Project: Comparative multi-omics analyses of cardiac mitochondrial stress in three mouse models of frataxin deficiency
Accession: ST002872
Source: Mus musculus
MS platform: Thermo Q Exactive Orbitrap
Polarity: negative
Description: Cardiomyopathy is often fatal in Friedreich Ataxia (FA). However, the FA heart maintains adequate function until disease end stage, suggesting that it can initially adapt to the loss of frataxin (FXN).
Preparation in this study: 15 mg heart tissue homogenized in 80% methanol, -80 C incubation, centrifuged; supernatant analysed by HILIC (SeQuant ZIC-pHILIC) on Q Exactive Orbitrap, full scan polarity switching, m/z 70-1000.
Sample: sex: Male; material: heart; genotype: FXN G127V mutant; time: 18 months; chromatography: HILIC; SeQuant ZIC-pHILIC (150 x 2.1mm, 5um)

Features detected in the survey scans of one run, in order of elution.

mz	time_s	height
219.007	1034	1.8e4
105.038	1034	1.8e4
132.057	1034	1.3e4
236.931	1034	1.1e4
106.023	1034	1.0e4
260.976	1035	7.7e4
118.927	1035	3.8e4
123.045	1035	3.1e4
100.012	1035	1.6e4
80.975	1035	1.4e4
205.025	1035	1.3e4
153.039	1035	1.1e4
241.217	1035	9.9e3
137.003	1036	8.6e4
180.041	1036	1.6e4
99.028	1036	1.2e4
263.035	1038	6.9e4
261.017	1038	3.0e4
115.023	1038	1.8e4
370.935	1038	1.2e4
198.932	1038	1.2e4
253.093	1038	1.2e4
155.035	1039	3.8e4
130.061	1039	2.2e4
164.998	1039	2.0e4
148.023	1039	1.9e4
192.103	1039	1.1e4
177.051	1039	1.0e4
159.041	1039	1.0e4
283.029	1040	6.1e4
365.032	1040	3.3e4
207.009	1040	2.8e4
447.035	1040	1.6e4
184.938	1040	1.2e4
154.034	1040	1.1e4
199.134	1040	1.1e4
183.041	1040	1.0e4
90.019	1040	9.9e3
156.998	1040	9.7e3
149.061	1042	5.8e4
